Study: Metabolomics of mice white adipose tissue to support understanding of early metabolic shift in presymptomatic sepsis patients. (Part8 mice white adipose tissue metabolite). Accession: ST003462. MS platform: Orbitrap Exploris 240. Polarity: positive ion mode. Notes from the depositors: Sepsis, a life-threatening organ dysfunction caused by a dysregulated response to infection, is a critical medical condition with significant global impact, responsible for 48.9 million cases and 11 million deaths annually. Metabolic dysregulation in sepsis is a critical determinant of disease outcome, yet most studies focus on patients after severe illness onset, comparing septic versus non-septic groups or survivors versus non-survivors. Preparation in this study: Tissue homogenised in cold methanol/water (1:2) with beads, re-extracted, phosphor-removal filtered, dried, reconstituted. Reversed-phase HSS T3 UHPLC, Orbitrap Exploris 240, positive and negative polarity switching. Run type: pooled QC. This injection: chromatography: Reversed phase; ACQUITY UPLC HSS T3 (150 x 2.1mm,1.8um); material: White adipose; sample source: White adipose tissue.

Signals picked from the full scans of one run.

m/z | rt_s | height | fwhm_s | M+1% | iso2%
477.391 | 241 | 2.9e5 | 4 | - | -
478.398 | 241 | 1.7e5 | 3 | 16 | -
382.239 | 241 | 1.5e5 | 5 | - | -
164.147 | 241 | 1.3e5 | 5 | - | -
813.624 | 241 | 9.3e4 | 3 | 64 | -
143.162 | 241 | 8.2e4 | 5 | - | -
383.247 | 242 | 1.6e5 | 3 | 15 | -
337.241 | 242 | 1.5e5 | 4 | 14 | 23
618.548 | 242 | 1.2e5 | 3 | 31 | -
532.317 | 242 | 1.1e5 | 3 | 55 | -
189.123 | 242 | 1.1e5 | 4 | - | -
531.815 | 242 | 9.5e4 | 4 | - | -
287.087 | 242 | 8.7e4 | 6 | - | -
360.025 | 242 | 8.6e4 | 7 | - | -
140.152 | 243 | 3.0e5 | 3 | - | -
119.959 | 243 | 1.6e5 | 11 | - | -
241.083 | 243 | 1.1e5 | 6 | - | -
476.384 | 243 | 1.1e5 | 4 | - | -
94.147 | 243 | 1.7e5 | 6 | - | -
150.055 | 245 | 4.0e5 | 4 | - | -
168.066 | 247 | 4.4e5 | 10 | 9 | -
88.076 | 247 | 1.8e5 | 12 | - | -
79.956 | 247 | 7.6e4 | 11 | - | -
132.102 | 248 | 4.6e5 | 2 | - | -
89.964 | 248 | 6.9e5 | 7 | - | -
69.045 | 248 | 4.3e5 | 8 | - | -
462.825 | 248 | 8.0e4 | 11 | 16 | 18
252.144 | 249 | 1.1e5 | 14 | 11 | -
115.963 | 250 | 9.1e4 | 60 | - | -
89.964 | 251 | 5.9e5 | 4 | - | -
232.027 | 251 | 2.8e5 | 5 | 7 | 10
162.956 | 251 | 2.5e5 | 119 | - | -
163.940 | 251 | 9.9e4 | 122 | - | -
345.224 | 252 | 1.9e5 | 5 | 12 | -
90.971 | 254 | 1.2e5 | 184 | - | -
221.096 | 254 | 9.4e4 | 5 | - | -
484.828 | 254 | 8.7e4 | 11 | 16 | -
74.096 | 255 | 4.4e5 | 8 | 6 | -
103.050 | 255 | 8.1e4 | 12 | - | -
148.977 | 256 | 2.1e5 | 62 | - | -
219.134 | 256 | 1.6e5 | 3 | - | -
254.139 | 256 | 1.3e5 | 6 | - | -
143.118 | 256 | 9.6e4 | 3 | - | -
138.043 | 257 | 4.8e5 | 4 | 5 | -
86.096 | 257 | 4.2e5 | 6 | - | -
118.966 | 257 | 2.0e5 | 36 | - | -
335.006 | 258 | 6.5e5 | 4 | 11 | 41
295.066 | 258 | 4.8e5 | 3 | - | -
175.002 | 258 | 2.7e5 | 4 | - | -
90.055 | 258 | 1.8e5 | 6 | - | -
236.971 | 258 | 1.2e5 | 3 | - | -
132.065 | 258 | 8.1e4 | 4 | - | -
69.045 | 258 | 4.0e5 | 16 | - | -
288.203 | 259 | 2.4e5 | 3 | - | -
74.096 | 260 | 3.3e5 | 4 | - | -
215.994 | 260 | 2.1e5 | 4 | - | -
119.959 | 260 | 1.8e5 | 10 | - | -
217.992 | 260 | 9.4e4 | 4 | - | -
181.026 | 260 | 3.9e5 | 4 | - | -
198.053 | 260 | 7.3e4 | 3 | - | -
167.091 | 262 | 6.8e5 | 10 | 6 | -
189.073 | 262 | 5.2e5 | 13 | 8 | -
152.107 | 263 | 5.2e5 | 8 | 10 | -
146.118 | 263 | 4.9e5 | 9 | 7 | -
121.040 | 263 | 4.3e5 | 4 | - | -
75.044 | 263 | 1.0e5 | 8 | - | -
262.129 | 263 | 8.5e5 | 3 | 13 | -
139.050 | 263 | 7.2e5 | 4 | 8 | -
200.128 | 263 | 1.9e5 | 4 | - | -
226.082 | 263 | 1.8e5 | 3 | - | -
83.060 | 263 | 1.0e5 | 22 | - | -
206.048 | 263 | 7.7e4 | 4 | - | -
228.098 | 264 | 8.5e5 | 3 | 9 | -
250.080 | 264 | 3.8e5 | 3 | - | -
403.230 | 264 | 2.5e5 | 3 | - | -
264.101 | 264 | 9.9e4 | 3 | - | -
246.145 | 264 | 8.4e4 | 4 | - | -
266.054 | 264 | 8.3e4 | 3 | - | -
113.048 | 264 | 8.1e4 | 3 | - | -
219.134 | 265 | 3.2e5 | 3 | - | -
282.006 | 265 | 1.7e5 | 4 | - | -
269.113 | 265 | 9.2e4 | 2 | - | -
136.076 | 265 | 6.7e5 | 4 | 8 | -
123.044 | 265 | 2.3e5 | 4 | - | -
147.044 | 265 | 1.7e5 | 4 | - | -
241.128 | 265 | 1.0e5 | 5 | - | -
119.049 | 265 | 8.6e4 | 4 | - | -
204.063 | 265 | 8.5e4 | 3 | - | -
288.203 | 266 | 9.3e5 | 3 | 14 | -
338.182 | 266 | 5.8e5 | 3 | 14 | -
574.095 | 266 | 1.3e5 | 4 | - | -
207.080 | 267 | 7.4e4 | 3 | - | -
239.248 | 267 | 1.0e5 | 2 | - | -
269.161 | 268 | 6.2e5 | 4 | 10 | -
221.095 | 268 | 5.4e5 | 3 | 10 | -
258.108 | 268 | 2.9e5 | 3 | - | -
345.224 | 268 | 2.1e5 | 3 | - | -
104.053 | 268 | 1.1e5 | 4 | - | -
202.119 | 268 | 8.9e4 | 4 | - | -
204.087 | 269 | 8.5e5 | 3 | - | -
236.113 | 269 | 5.1e5 | 3 | - | -
186.076 | 269 | 3.3e5 | 3 | - | -
126.066 | 269 | 1.9e5 | 3 | - | -
258.095 | 269 | 1.2e5 | 3 | - | -
126.055 | 269 | 1.0e5 | 4 | - | -
310.176 | 269 | 8.9e4 | 3 | - | -
152.057 | 270 | 2.9e5 | 4 | - | -
374.149 | 270 | 1.2e5 | 3 | - | -
388.256 | 270 | 1.1e5 | 4 | - | -
114.066 | 270 | 7.4e4 | 35 | - | -
74.060 | 270 | 4.4e5 | 7 | - | -
213.123 | 270 | 4.0e5 | 15 | 14 | -
667.078 | 270 | 3.7e5 | 2 | - | -
348.070 | 270 | 1.3e5 | 3 | - | -
260.197 | 270 | 8.7e4 | 2 | - | -
84.044 | 271 | 2.0e5 | 168 | - | -
279.101 | 271 | 1.8e5 | 3 | - | -
223.612 | 271 | 1.7e5 | 3 | - | -
102.091 | 271 | 1.6e5 | 3 | - | -
289.150 | 271 | 1.5e5 | 3 | - | -
282.119 | 272 | 9.0e5 | 3 | - | -
200.176 | 272 | 1.1e5 | 3 | - | -
377.196 | 272 | 7.6e4 | 3 | - | -
698.075 | 272 | 3.3e5 | 3 | - | -
697.908 | 272 | 2.6e5 | 3 | 106 | -
698.410 | 272 | 2.0e5 | 3 | - | -
204.134 | 272 | 1.9e5 | 2 | - | -
697.740 | 272 | 1.4e5 | 3 | - | -
837.489 | 272 | 1.3e5 | 3 | - | -
598.494 | 272 | 1.1e5 | 3 | - | -
213.134 | 272 | 1.0e5 | 3 | - | -
837.288 | 272 | 8.9e4 | 3 | - | -
598.637 | 272 | 8.0e4 | 3 | - | -
247.129 | 273 | 2.4e5 | 4 | - | -
187.108 | 273 | 2.4e5 | 3 | - | -
431.261 | 273 | 2.3e5 | 3 | - | -
175.023 | 274 | 3.1e5 | 3 | - | -
252.965 | 274 | 1.6e5 | 3 | - | -
117.055 | 274 | 1.5e5 | 6 | - | -
102.128 | 274 | 7.9e4 | 62 | - | -
236.113 | 274 | 1.6e5 | 3 | - | -
398.166 | 274 | 1.4e5 | 3 | - | -
260.160 | 275 | 5.7e5 | 3 | - | -
170.081 | 275 | 3.6e5 | 5 | 8 | -
310.140 | 275 | 1.9e5 | 2 | - | -
381.230 | 275 | 1.2e5 | 2 | - | -
229.118 | 275 | 1.1e5 | 3 | - | -
152.071 | 275 | 1.0e5 | 24 | - | -
175.108 | 276 | 2.1e5 | 3 | - | -
283.129 | 276 | 1.9e5 | 2 | - | -
104.071 | 276 | 1.6e5 | 3 | - | -
274.212 | 276 | 9.8e4 | 4 | - | -
233.150 | 277 | 3.6e5 | 3 | - | -
118.123 | 277 | 2.4e5 | 3 | - | -
154.123 | 277 | 2.0e5 | 3 | - | -
241.128 | 277 | 1.9e5 | 4 | - | -
345.002 | 277 | 1.6e5 | 3 | - | -
283.033 | 277 | 1.5e5 | 3 | - | -
263.110 | 277 | 1.0e5 | 4 | - | -
444.926 | 277 | 1.0e5 | 3 | - | -
69.045 | 277 | 3.8e5 | 15 | - | -
221.095 | 277 | 2.8e5 | 3 | - | -
219.098 | 277 | 1.8e5 | 3 | - | -
130.050 | 277 | 1.5e5 | 3 | - | -
90.055 | 278 | 3.3e5 | 3 | - | -
215.103 | 278 | 1.2e5 | 3 | - | -
222.656 | 278 | 9.5e4 | 5 | - | -
393.191 | 278 | 7.2e4 | 3 | - | -
332.076 | 279 | 7.9e5 | 3 | - | -
235.119 | 279 | 1.1e5 | 4 | - | -
214.119 | 279 | 7.6e4 | 2 | - | -
338.182 | 279 | 6.6e5 | 4 | 18 | -
247.129 | 279 | 3.5e5 | 3 | - | -
86.060 | 279 | 2.7e5 | 4 | - | -
278.117 | 279 | 2.0e5 | 3 | - | -
208.154 | 279 | 8.5e4 | 3 | - | -
196.181 | 280 | 5.0e5 | 3 | - | -
96.044 | 280 | 2.4e5 | 75 | - | -
210.112 | 280 | 2.0e5 | 8 | 12 | -
338.075 | 280 | 1.4e5 | 3 | - | -
260.160 | 281 | 8.2e5 | 3 | - | -
327.682 | 282 | 8.3e5 | 3 | 31 | -
204.087 | 282 | 4.8e5 | 3 | - | -
236.113 | 282 | 2.3e5 | 3 | - | -
186.076 | 282 | 1.8e5 | 3 | - | -
258.095 | 282 | 1.6e5 | 3 | - | -
138.055 | 282 | 9.7e4 | 3 | - | -
94.065 | 283 | 1.5e5 | 5 | - | -
307.025 | 284 | 8.3e5 | 3 | - | -
309.023 | 284 | 3.9e5 | 3 | - | -
260.197 | 284 | 2.0e5 | 3 | - | -
202.004 | 284 | 1.9e5 | 4 | - | -
79.042 | 284 | 1.1e5 | 3 | - | -
204.002 | 284 | 9.2e4 | 3 | - | -
200.074 | 284 | 8.5e4 | 3 | - | -
215.139 | 284 | 2.0e5 | 4 | - | -
252.123 | 284 | 1.8e5 | 12 | 17 | -
250.144 | 284 | 1.6e5 | 8 | - | -
233.150 | 285 | 8.2e5 | 3 | 10 | -
241.155 | 285 | 2.5e5 | 36 | 13 | -
